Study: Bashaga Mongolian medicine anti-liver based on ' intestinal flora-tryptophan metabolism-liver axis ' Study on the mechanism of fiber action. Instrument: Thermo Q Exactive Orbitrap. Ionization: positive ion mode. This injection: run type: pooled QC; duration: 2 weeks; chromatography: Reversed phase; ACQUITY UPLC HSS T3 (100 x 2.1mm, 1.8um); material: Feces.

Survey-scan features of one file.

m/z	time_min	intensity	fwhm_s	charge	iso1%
245.154	4.07	5.4e5	47	-	-
363.301	4.10	1.9e6	18	1	24
367.332	4.10	1.8e6	9	-	-
246.059	4.10	1.7e6	7	-	-
355.247	4.10	1.0e6	11	-	-
214.253	4.10	7.7e5	11	-	-
429.369	4.10	4.9e5	9	-	-
469.332	4.10	4.1e5	43	-	-
392.289	4.10	3.9e5	11	-	-
487.342	4.10	3.9e5	39	-	-
219.102	4.10	3.7e5	9	-	-
547.361	4.10	3.5e5	35	-	-
417.226	4.10	3.1e5	26	-	-
442.281	4.10	3.0e5	26	-	-
361.238	4.10	2.9e5	46	-	-
389.195	4.10	2.9e5	13	-	-
407.206	4.10	2.7e5	11	-	-
407.295	4.10	2.6e5	35	-	-
472.350	4.10	2.6e5	18	-	-
501.321	4.10	2.5e5	20	-	-
122.060	4.10	2.0e5	248	-	-
139.075	4.10	1.8e5	18	-	-
347.185	4.10	1.6e5	28	-	-
343.227	4.10	1.6e5	13	-	-
297.243	4.14	2.4e6	9	1	20
439.358	4.14	7.5e5	11	-	-
441.337	4.14	7.0e5	13	1	35
333.264	4.14	6.8e5	13	-	-
150.092	4.14	4.9e5	9	-	-
423.326	4.14	4.7e5	11	-	-
457.368	4.14	3.8e5	13	-	-
371.243	4.14	3.7e5	9	-	-
370.259	4.14	2.4e5	9	-	-
226.108	4.14	1.9e5	42	-	-
140.951	4.14	1.7e5	79	-	-
203.143	4.14	1.7e5	26	-	-
347.306	4.18	2.0e6	9	-	-
379.247	4.18	4.9e5	13	-	-
384.395	4.18	4.2e5	9	-	-
359.270	4.18	2.7e5	13	-	-
285.185	4.18	1.6e5	15	-	-
331.081	4.21	2.2e6	7	-	-
295.227	4.21	1.9e6	13	1	20
277.217	4.21	1.6e6	54	1	18
353.231	4.21	1.6e6	11	-	-
345.134	4.21	3.2e5	9	-	-
112.520	4.21	3.0e5	22	-	-
244.227	4.21	2.8e5	26	-	-
615.233	4.21	2.6e5	13	-	-
412.235	4.21	2.4e5	22	-	-
323.222	4.21	2.3e5	35	-	-
231.175	4.21	1.8e5	17	-	-
259.206	4.21	1.5e5	11	-	-
249.185	4.25	1.7e6	11	-	-
123.044	4.25	9.9e5	9	-	-
267.196	4.25	7.1e5	11	-	-
229.144	4.25	3.2e5	11	-	-
147.044	4.25	2.7e5	11	-	-
285.206	4.25	2.1e5	9	-	-
179.071	4.25	1.7e5	9	-	-
221.117	4.25	1.4e5	24	-	-
391.285	4.29	1.4e6	9	-	-
359.186	4.29	1.1e6	11	-	-
351.253	4.29	8.2e5	11	-	-
277.144	4.29	7.1e5	9	-	-
285.665	4.29	7.1e5	11	-	-
337.253	4.29	6.6e5	9	-	-
267.159	4.29	6.2e5	9	-	-
377.197	4.29	5.9e5	9	-	-
133.065	4.29	3.9e5	13	-	-
136.076	4.29	1.9e5	9	-	-
343.264	4.29	1.8e5	9	-	-
107.050	4.29	1.7e5	11	-	-
127.051	4.29	1.5e5	146	-	-
281.118	4.32	2.1e6	9	-	-
437.302	4.32	1.6e6	9	1	25
383.327	4.32	1.2e6	11	1	24
365.317	4.32	1.1e6	11	1	19
443.316	4.32	1.1e6	17	1	30
260.259	4.32	9.5e5	9	-	-
429.118	4.32	8.5e5	9	-	-
471.311	4.32	7.7e5	22	1	36
489.321	4.32	7.5e5	48	1	41
425.305	4.32	6.5e5	20	1	29
218.054	4.32	4.5e5	9	-	-
410.411	4.32	3.9e5	13	-	-
257.227	4.32	3.0e5	9	-	-
651.241	4.32	3.0e5	11	-	-
593.333	4.32	2.8e5	18	-	-
359.149	4.32	2.5e5	9	-	-
427.356	4.32	2.3e5	20	-	-
470.275	4.32	2.0e5	17	-	-
329.211	4.32	1.6e5	26	-	-
177.055	4.36	2.1e6	9	-	-
230.248	4.36	8.6e5	9	-	-
943.527	4.36	7.1e5	9	-	-
411.326	4.36	6.8e5	9	-	-
209.081	4.36	6.0e5	9	-	-
427.267	4.36	4.8e5	11	-	-
403.284	4.36	2.5e5	15	-	-
